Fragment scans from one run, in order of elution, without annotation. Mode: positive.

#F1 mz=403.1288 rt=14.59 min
91.050 ... 46 / 99.048 ... 43 / 103.053 ... 49 / 104.087 ... 48 / 109.072 ... 63 / 117.065 ... 64 / 128.052 ... 100 / 130.065 ... 51 / 146.060 ... 50 / 148.073 ... 41 / 230.089 ... 51 / 242.769 ... 45 / 261.166 ... 48 / 263.136 ... 53 / 269.186 ... 45 / 270.056 ... 55 / 271.111 ... 41 / 276.139 ... 47 / 282.162 ... 41 / 291.217 ... 42 / 311.180 ... 65 / 327.101 ... 45 / 329.233 ... 57 / 332.121 ... 53 / 348.256 ... 48 / 355.233 ... 44 / 366.247 ... 43 / 383.308 ... 66 / 384.125 ... 44 / 385.149 ... 60 / 387.242 ... 54 / 400.359 ... 87 / 401.046 ... 46 / 401.173 ... 65 / 401.314 ... 99 / 403.126 ... 999

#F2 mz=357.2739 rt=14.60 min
96.053 ... 146 / 98.086 ... 151 / 102.090 ... 380 / 107.113 ... 117 / 108.037 ... 151 / 110.079 ... 120 / 118.064 ... 108 / 120.073 ... 157 / 125.093 ... 106 / 128.108 ... 117 / 130.063 ... 334 / 137.136 ... 157 / 161.167 ... 143 / 162.118 ... 140 / 164.024 ... 160 / 215.108 ... 114 / 256.111 ... 137 / 259.155 ... 203 / 265.146 ... 234 / 273.114 ... 137 / 274.121 ... 160 / 291.071 ... 137 / 301.261 ... 111 / 303.121 ... 111 / 303.217 ... 300 / 305.128 ... 114 / 310.138 ... 154 / 320.260 ... 146 / 321.182 ... 117 / 323.167 ... 214 / 325.115 ... 254 / 338.130 ... 223 / 340.195 ... 200 / 340.303 ... 123 / 343.078 ... 108 / 355.276 ... 999

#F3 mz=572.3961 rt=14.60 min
107.045 ... 455 / 131.136 ... 228 / 273.201 ... 244 / 277.085 ... 266 / 278.115 ... 649 / 279.125 ... 239 / 289.069 ... 283 / 302.174 ... 255 / 335.256 ... 216 / 338.101 ... 266 / 340.160 ... 222 / 353.206 ... 239 / 356.179 ... 233 / 364.127 ... 289 / 368.233 ... 250 / 370.126 ... 255 / 390.136 ... 300 / 394.126 ... 316 / 396.171 ... 222 / 398.124 ... 216 / 416.206 ... 239 / 418.081 ... 222 / 429.698 ... 266 / 437.121 ... 272 / 462.161 ... 250 / 486.192 ... 266 / 488.111 ... 222 / 537.501 ... 239 / 545.183 ... 222 / 554.187 ... 250 / 555.362 ... 999 / 556.180 ... 216 / 556.366 ... 355 / 557.361 ... 311 / 561.422 ... 228 / 570.223 ... 250

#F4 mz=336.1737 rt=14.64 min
93.063 ... 12 / 95.075 ... 19 / 100.071 ... 19 / 103.049 ... 116 / 104.048 ... 11 / 105.064 ... 208 / 107.066 ... 24 / 108.091 ... 25 / 111.040 ... 30 / 112.035 ... 35 / 118.056 ... 23 / 146.101 ... 25 / 221.095 ... 17 / 264.004 ... 16 / 266.332 ... 11 / 272.185 ... 13 / 274.180 ... 26 / 275.184 ... 21 / 275.290 ... 23 / 276.133 ... 13 / 277.185 ... 11 / 280.097 ... 21 / 289.105 ... 20 / 289.221 ... 17 / 291.094 ... 11 / 302.090 ... 16 / 303.167 ... 21 / 303.274 ... 14 / 306.091 ... 22 / 308.081 ... 17 / 318.173 ... 12 / 319.166 ... 16 / 319.284 ... 18 / 320.305 ... 17 / 334.264 ... 41 / 336.172 ... 999

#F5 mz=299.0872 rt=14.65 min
91.053 ... 186 / 94.063 ... 82 / 98.002 ... 93 / 99.021 ... 91 / 105.074 ... 131 / 106.066 ... 82 / 110.000 ... 107 / 110.103 ... 124 / 118.066 ... 95 / 119.089 ... 107 / 126.060 ... 124 / 128.038 ... 84 / 129.037 ... 118 / 130.062 ... 229 / 132.122 ... 62 / 140.042 ... 109 / 145.082 ... 91 / 215.101 ... 82 / 255.062 ... 113 / 255.160 ... 142 / 258.090 ... 84 / 265.043 ... 64 / 265.202 ... 64 / 267.081 ... 82 / 268.109 ... 62 / 269.079 ... 113 / 270.103 ... 84 / 277.085 ... 71 / 278.289 ... 55 / 280.116 ... 158 / 281.113 ... 109 / 282.105 ... 91 / 285.085 ... 397 / 286.072 ... 107 / 297.104 ... 144 / 299.090 ... 999

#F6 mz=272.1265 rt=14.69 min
91.047 ... 97 / 95.089 ... 26 / 97.062 ... 30 / 103.056 ... 29 / 105.078 ... 40 / 107.049 ... 48 / 108.042 ... 999 / 109.055 ... 54 / 110.089 ... 29 / 117.079 ... 37 / 121.094 ... 22 / 122.076 ... 67 / 126.052 ... 82 / 129.065 ... 38 / 133.072 ... 34 / 136.066 ... 38 / 145.073 ... 31 / 183.120 ... 29 / 254.102 ... 55 / 255.129 ... 30 / 270.187 ... 25 / 270.336 ... 27

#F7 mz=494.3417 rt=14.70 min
105.070 ... 124 / 116.058 ... 91 / 117.055 ... 109 / 132.072 ... 93 / 278.126 ... 111 / 295.251 ... 97 / 309.263 ... 114 / 322.109 ... 101 / 333.205 ... 93 / 335.134 ... 95 / 338.279 ... 124 / 339.120 ... 134 / 342.160 ... 95 / 344.163 ... 130 / 348.253 ... 105 / 350.089 ... 107 / 380.335 ... 289 / 383.253 ... 101 / 385.075 ... 107 / 386.137 ... 107 / 391.146 ... 111 / 406.266 ... 97 / 410.123 ... 107 / 411.166 ... 122 / 430.084 ... 107 / 436.798 ... 116 / 440.312 ... 999 / 441.318 ... 221 / 446.105 ... 99 / 458.345 ... 97 / 459.341 ... 186 / 464.156 ... 103 / 479.140 ... 145 / 480.128 ... 93 / 492.149 ... 167 / 492.320 ... 155

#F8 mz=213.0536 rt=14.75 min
89.032 ... 65 / 91.051 ... 66 / 98.053 ... 57 / 98.942 ... 21 / 102.034 ... 475 / 103.053 ... 68 / 104.046 ... 84 / 105.050 ... 84 / 110.000 ... 85 / 113.036 ... 60 / 115.052 ... 999 / 116.048 ... 273 / 117.101 ... 30 / 118.036 ... 180 / 129.056 ... 112 / 130.043 ... 518 / 131.041 ... 63 / 134.034 ... 46 / 140.059 ... 55 / 147.053 ... 71 / 153.975 ... 93 / 156.085 ... 21 / 165.061 ... 43 / 168.067 ... 63 / 180.210 ... 30 / 211.079 ... 58 / 213.051 ... 205

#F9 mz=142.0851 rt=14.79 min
70.882 ... 47 / 99.022 ... 216 / 100.018 ... 403 / 112.013 ... 304 / 113.034 ... 999 / 121.852 ... 105

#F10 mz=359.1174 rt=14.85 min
94.057 ... 56 / 99.006 ... 57 / 105.069 ... 200 / 111.025 ... 132 / 112.016 ... 99 / 119.040 ... 59 / 130.066 ... 58 / 151.035 ... 80 / 152.041 ... 56 / 259.156 ... 64 / 263.119 ... 461 / 264.131 ... 103 / 265.109 ... 83 / 281.119 ... 86 / 282.078 ... 90 / 285.104 ... 75 / 287.173 ... 67 / 288.102 ... 57 / 289.142 ... 56 / 299.103 ... 177 / 300.086 ... 213 / 301.095 ... 149 / 305.130 ... 999 / 306.130 ... 152 / 308.125 ... 69 / 309.159 ... 58 / 323.232 ... 63 / 325.255 ... 59 / 330.206 ... 98 / 340.384 ... 62 / 341.112 ... 567 / 341.237 ... 454 / 342.134 ... 91 / 343.110 ... 91 / 344.125 ... 64 / 357.270 ... 135

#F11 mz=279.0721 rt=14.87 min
68.957 ... 55 / 91.052 ... 137 / 105.070 ... 148 / 106.076 ... 154 / 107.066 ... 66 / 115.055 ... 69 / 126.034 ... 46 / 128.044 ... 429 / 130.065 ... 43 / 134.109 ... 61 / 142.061 ... 50 / 143.062 ... 80 / 146.058 ... 263 / 153.093 ... 47 / 154.065 ... 99 / 159.075 ... 60 / 169.068 ... 266 / 178.058 ... 140 / 179.054 ... 110 / 181.073 ... 69 / 181.829 ... 44 / 183.799 ... 44 / 204.100 ... 57 / 205.074 ... 154 / 213.039 ... 47 / 229.039 ... 66 / 233.062 ... 219 / 234.094 ... 71 / 250.897 ... 50 / 251.079 ... 999 / 252.078 ... 495 / 261.067 ... 460 / 262.083 ... 107 / 262.877 ... 41 / 263.050 ... 50 / 274.134 ... 117

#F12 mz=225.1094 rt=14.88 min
91.051 ... 72 / 93.047 ... 29 / 98.057 ... 49 / 99.997 ... 65 / 101.037 ... 268 / 102.043 ... 999 / 102.906 ... 29 / 103.050 ... 315 / 105.054 ... 148 / 109.093 ... 61 / 113.037 ... 54 / 115.052 ... 473 / 120.084 ... 61 / 122.093 ... 34 / 124.042 ... 61 / 125.007 ... 61 / 125.101 ... 23 / 126.043 ... 74 / 128.048 ... 297 / 129.054 ... 869 / 130.053 ... 160 / 131.861 ... 43 / 132.053 ... 68 / 133.063 ... 157 / 134.045 ... 92 / 144.080 ... 81 / 150.010 ... 67 / 154.081 ... 81 / 155.061 ... 162 / 156.075 ... 137 / 161.041 ... 79 / 165.066 ... 86 / 166.107 ... 74 / 181.085 ... 29 / 183.083 ... 56 / 223.056 ... 56

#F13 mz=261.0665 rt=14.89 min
95.022 ... 624 / 104.052 ... 999 / 107.055 ... 874 / 109.123 ... 660 / 111.044 ... 713 / 115.046 ... 624 / 121.070 ... 713 / 128.057 ... 696 / 130.108 ... 856 / 168.974 ... 303 / 225.117 ... 464

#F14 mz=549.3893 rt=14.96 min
102.085 ... 263 / 103.089 ... 66 / 106.069 ... 96 / 107.063 ... 59 / 114.091 ... 87 / 135.113 ... 72 / 260.109 ... 60 / 291.105 ... 62 / 295.182 ... 66 / 301.060 ... 84 / 318.223 ... 84 / 335.228 ... 82 / 336.245 ... 66 / 338.243 ... 65 / 356.120 ... 60 / 361.247 ... 84 / 396.082 ... 74 / 453.344 ... 66 / 454.354 ... 94 / 457.179 ... 61 / 471.329 ... 77 / 495.357 ... 468 / 496.363 ... 312 / 497.378 ... 640 / 498.373 ... 60 / 513.372 ... 487 / 514.372 ... 192 / 515.375 ... 539 / 516.147 ... 72 / 516.388 ... 211 / 531.383 ... 366 / 532.367 ... 156 / 533.389 ... 250 / 534.417 ... 100 / 547.311 ... 107 / 549.385 ... 999

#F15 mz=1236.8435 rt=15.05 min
335.235 ... 78 / 353.247 ... 491 / 354.249 ... 131 / 371.256 ... 240 / 372.261 ... 61 / 389.268 ... 735 / 390.269 ... 185 / 391.273 ... 31 / 407.278 ... 62 / 424.304 ... 577 / 425.307 ... 155 / 426.310 ... 27 / 429.261 ... 34 / 813.550 ... 196 / 814.550 ... 109 / 815.551 ... 30 / 830.576 ... 999 / 831.578 ... 573 / 832.579 ... 169 / 833.585 ... 32 / 835.535 ... 33

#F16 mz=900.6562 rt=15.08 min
104.107 ... 113 / 105.110 ... 43 / 292.229 ... 23 / 319.242 ... 23 / 320.244 ... 45 / 332.251 ... 32 / 337.248 ... 112 / 338.261 ... 43 / 426.297 ... 54 / 427.295 ... 30 / 440.356 ... 230 / 441.353 ... 374 / 442.358 ... 130 / 443.376 ... 24 / 458.363 ... 76 / 459.372 ... 82 / 460.369 ... 46 / 476.380 ... 56 / 477.375 ... 49 / 478.386 ... 39 / 480.328 ... 149 / 481.411 ... 24 / 493.493 ... 22 / 494.384 ... 471 / 494.542 ... 38 / 495.385 ... 999 / 495.989 ... 21 / 496.386 ... 427 / 497.264 ... 35 / 497.397 ... 89 / 498.350 ... 26

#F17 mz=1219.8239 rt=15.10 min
271.171 ... 29 / 335.238 ... 122 / 336.239 ... 44 / 353.244 ... 764 / 354.249 ... 151 / 355.255 ... 58 / 371.256 ... 437 / 372.260 ... 158 / 389.268 ... 656 / 390.272 ... 178 / 391.270 ... 28 / 407.279 ... 176 / 408.281 ... 62 / 551.389 ... 42 / 813.547 ... 999 / 813.866 ... 22 / 814.278 ... 20 / 814.548 ... 569 / 815.562 ... 216 / 816.555 ... 83 / 830.564 ... 28

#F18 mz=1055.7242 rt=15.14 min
497.371 ... 290 / 498.376 ... 101 / 499.381 ... 22 / 515.381 ... 216 / 516.387 ... 96 / 517.381 ... 36 / 533.393 ... 220 / 534.389 ... 87 / 535.393 ... 20 / 551.402 ... 999 / 552.406 ... 310 / 553.402 ... 94 / 572.374 ... 229 / 573.382 ... 36 / 632.427 ... 935 / 633.430 ... 420 / 634.432 ... 58 / 635.431 ... 26 / 654.407 ... 205 / 655.386 ... 25

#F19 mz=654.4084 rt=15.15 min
97.019 ... 38 / 130.041 ... 58 / 258.147 ... 33 / 272.162 ... 56 / 296.151 ... 42 / 297.166 ... 43 / 303.116 ... 35 / 334.104 ... 35 / 336.164 ... 49 / 353.206 ... 55 / 357.236 ... 172 / 358.251 ... 99 / 366.002 ... 37 / 371.235 ... 42 / 407.277 ... 104 / 427.220 ... 33 / 453.196 ... 35 / 456.294 ... 139 / 457.349 ... 38 / 484.348 ... 82 / 485.336 ... 61 / 487.254 ... 46 / 510.191 ... 32 / 555.386 ... 41 / 556.367 ... 83 / 557.469 ... 33 / 567.175 ... 39 / 572.375 ... 999 / 572.589 ... 34 / 573.381 ... 252 / 574.388 ... 107 / 580.401 ... 65 / 626.143 ... 35 / 649.206 ... 36 / 652.416 ... 91 / 654.405 ... 258

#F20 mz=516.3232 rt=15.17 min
98.100 ... 32 / 105.070 ... 18 / 108.049 ... 33 / 110.060 ... 16 / 111.088 ... 18 / 143.077 ... 17 / 188.027 ... 17 / 208.077 ... 19 / 258.113 ... 17 / 268.106 ... 18 / 272.137 ... 27 / 280.067 ... 19 / 282.071 ... 25 / 286.155 ... 25 / 337.078 ... 16 / 353.252 ... 25 / 371.288 ... 18 / 374.157 ... 23 / 376.284 ... 20 / 389.175 ... 22 / 392.322 ... 27 / 394.303 ... 44 / 395.318 ... 17 / 416.262 ... 19 / 423.225 ... 16 / 451.196 ... 17 / 452.372 ... 18 / 459.266 ... 19 / 480.322 ... 39 / 481.362 ... 37 / 488.284 ... 96 / 489.284 ... 49 / 490.280 ... 68 / 492.845 ... 20 / 514.273 ... 46 / 516.324 ... 999

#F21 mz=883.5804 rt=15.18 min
127.074 ... 162 / 272.151 ... 202 / 280.177 ... 159 / 293.210 ... 188 / 325.230 ... 159 / 353.248 ... 999 / 354.249 ... 379 / 375.183 ... 151 / 389.257 ... 252 / 390.259 ... 159 / 403.206 ... 188 / 407.086 ... 166 / 407.276 ... 624 / 408.267 ... 408 / 424.162 ... 184 / 424.313 ... 703 / 425.304 ... 617 / 429.256 ... 393 / 443.201 ... 173 / 448.198 ... 170 / 472.119 ... 184 / 479.261 ... 234 / 479.410 ... 231 / 505.230 ... 155 / 516.370 ... 166 / 517.380 ... 227 / 521.182 ... 162 / 681.134 ... 159 / 705.531 ... 177 / 709.223 ... 177 / 814.537 ... 162 / 830.570 ... 390 / 831.604 ... 382 / 831.783 ... 162 / 832.543 ... 285 / 835.803 ... 202

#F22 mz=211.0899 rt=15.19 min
95.068 ... 44 / 96.039 ... 138 / 97.037 ... 37 / 98.057 ... 67 / 102.043 ... 75 / 104.062 ... 86 / 105.029 ... 91 / 109.009 ... 90 / 109.098 ... 63 / 113.034 ... 260 / 115.054 ... 999 / 116.063 ... 54 / 120.062 ... 50 / 123.019 ... 90 / 125.031 ... 73 / 128.061 ... 83 / 129.943 ... 21 / 130.046 ... 63 / 140.058 ... 215 / 141.053 ... 73 / 142.066 ... 62 / 165.057 ... 81 / 167.060 ... 59 / 168.057 ... 75 / 169.091 ... 21 / 181.076 ... 72 / 192.070 ... 54 / 211.091 ... 57

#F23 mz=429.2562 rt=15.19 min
95.087 ... 79 / 96.078 ... 41 / 105.072 ... 170 / 107.053 ... 60 / 113.088 ... 39 / 119.028 ... 37 / 128.054 ... 52 / 137.059 ... 40 / 282.098 ... 43 / 285.043 ... 39 / 287.175 ... 43 / 296.125 ... 54 / 299.047 ... 37 / 300.160 ... 45 / 302.041 ... 48 / 305.037 ... 48 / 309.099 ... 40 / 316.134 ... 37 / 317.221 ... 40 / 320.123 ... 44 / 328.274 ... 56 / 338.139 ... 58 / 351.244 ... 47 / 353.127 ... 49 / 356.255 ... 179 / 380.223 ... 48 / 383.183 ... 67 / 390.326 ... 39 / 398.219 ... 53 / 411.296 ... 135 / 412.265 ... 91 / 413.287 ... 130 / 424.405 ... 52 / 427.255 ... 203 / 427.703 ... 38 / 429.262 ... 999

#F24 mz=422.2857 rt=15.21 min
91.048 ... 40 / 105.068 ... 76 / 119.084 ... 32 / 121.098 ... 25 / 131.083 ... 27 / 144.095 ... 27 / 157.083 ... 24 / 159.104 ... 22 / 262.127 ... 29 / 265.158 ... 38 / 271.162 ... 60 / 285.176 ... 27 / 293.213 ... 29 / 307.238 ... 62 / 308.152 ... 22 / 315.200 ... 25 / 317.215 ... 46 / 333.232 ... 29 / 335.234 ... 391 / 336.238 ... 35 / 351.231 ... 142 / 352.230 ... 25 / 353.106 ... 40 / 353.246 ... 999 / 354.259 ... 99 / 368.297 ... 35 / 369.241 ... 423 / 370.249 ... 118 / 371.258 ... 498 / 372.298 ... 35 / 376.156 ... 24 / 387.247 ... 201 / 389.266 ... 438 / 390.280 ... 35 / 405.074 ... 32 / 420.283 ... 49

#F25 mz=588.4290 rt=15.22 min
95.078 ... 97 / 100.069 ... 77 / 107.080 ... 77 / 117.087 ... 86 / 133.043 ... 91 / 251.127 ... 124 / 271.240 ... 72 / 274.085 ... 72 / 281.175 ... 75 / 287.100 ... 124 / 299.113 ... 161 / 301.099 ... 84 / 309.194 ... 122 / 335.225 ... 93 / 337.159 ... 74 / 338.114 ... 88 / 348.162 ... 77 / 351.167 ... 93 / 354.280 ... 74 / 370.148 ... 70 / 374.291 ... 77 / 395.450 ... 88 / 399.257 ... 86 / 415.252 ... 122 / 434.150 ... 100 / 450.407 ... 74 / 459.400 ... 74 / 462.171 ... 74 / 482.219 ... 93 / 515.290 ... 88 / 553.397 ... 999 / 554.390 ... 149 / 569.381 ... 144 / 571.394 ... 181 / 586.369 ... 77 / 586.734 ... 95

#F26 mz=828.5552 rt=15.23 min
206.085 ... 72 / 271.170 ... 68 / 272.173 ... 67 / 296.204 ... 57 / 335.243 ... 77 / 350.123 ... 74 / 352.225 ... 85 / 353.249 ... 754 / 354.245 ... 167 / 363.195 ... 66 / 365.071 ... 61 / 369.242 ... 181 / 371.249 ... 155 / 372.256 ... 108 / 387.235 ... 61 / 389.275 ... 281 / 390.271 ... 109 / 403.879 ... 66 / 407.277 ... 999 / 408.280 ... 137 / 422.283 ... 249 / 423.132 ... 62 / 423.278 ... 302 / 424.106 ... 75 / 424.306 ... 741 / 425.185 ... 87 / 425.301 ... 340 / 426.206 ... 80 / 427.249 ... 199 / 544.272 ... 75 / 643.731 ... 74 / 681.399 ... 58 / 726.393 ... 58 / 790.145 ... 58 / 813.528 ... 156 / 814.557 ... 124

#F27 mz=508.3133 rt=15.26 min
93.063 ... 27 / 105.065 ... 128 / 107.080 ... 135 / 116.051 ... 32 / 133.062 ... 26 / 159.118 ... 27 / 273.180 ... 35 / 277.175 ... 27 / 278.215 ... 28 / 283.096 ... 27 / 293.219 ... 31 / 311.206 ... 31 / 337.249 ... 109 / 353.237 ... 42 / 355.260 ... 999 / 356.265 ... 240 / 356.416 ... 44 / 359.161 ... 30 / 372.241 ... 30 / 373.271 ... 606 / 374.275 ... 82 / 375.262 ... 56 / 389.274 ... 54 / 395.320 ... 41 / 430.140 ... 29 / 434.217 ... 35 / 452.312 ... 28 / 454.314 ... 30 / 455.318 ... 44 / 459.350 ... 30 / 470.271 ... 30 / 489.828 ... 32 / 490.231 ... 31 / 505.333 ... 49 / 506.112 ... 26 / 506.307 ... 54

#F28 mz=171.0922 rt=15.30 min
89.032 ... 254 / 91.015 ... 51 / 92.050 ... 95 / 93.050 ... 190 / 99.023 ... 132 / 102.044 ... 386 / 103.054 ... 894 / 103.989 ... 54 / 104.051 ... 999 / 105.050 ... 169 / 115.052 ... 779 / 116.055 ... 308 / 117.061 ... 271 / 129.965 ... 37 / 130.060 ... 284 / 147.177 ... 81

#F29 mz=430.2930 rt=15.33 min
83.043 ... 52 / 100.070 ... 759 / 105.069 ... 58 / 112.073 ... 52 / 117.055 ... 47 / 120.987 ... 91 / 121.097 ... 84 / 125.100 ... 44 / 128.053 ... 63 / 144.103 ... 73 / 172.114 ... 46 / 215.083 ... 52 / 256.099 ... 49 / 279.096 ... 48 / 295.228 ... 55 / 309.145 ... 55 / 318.157 ... 45 / 328.247 ... 170 / 334.042 ... 54 / 352.286 ... 207 / 353.293 ... 65 / 356.249 ... 210 / 357.255 ... 52 / 376.257 ... 53 / 385.130 ... 52 / 390.316 ... 44 / 393.311 ... 107 / 398.191 ... 82 / 411.203 ... 94 / 411.322 ... 430 / 412.288 ... 999 / 413.290 ... 230 / 414.285 ... 56 / 428.245 ... 117 / 428.371 ... 65 / 430.289 ... 949

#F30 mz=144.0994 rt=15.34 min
99.024 ... 298 / 102.046 ... 319 / 112.017 ... 611 / 112.890 ... 55 / 113.024 ... 999 / 126.021 ... 326

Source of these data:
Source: Bacillus velezensis
MS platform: micrOTOF-Q II
Study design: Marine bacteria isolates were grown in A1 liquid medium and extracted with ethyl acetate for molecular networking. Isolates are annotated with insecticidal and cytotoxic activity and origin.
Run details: method: C18 reverse phase, ESI positive, micrOTOF-Q II; extract: ethyl acetate; medium: A1 liquid medium; material: bacterial culture extract; insecticidal activity class: C
Study: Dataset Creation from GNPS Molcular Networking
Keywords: Marine, Bacteria
Repository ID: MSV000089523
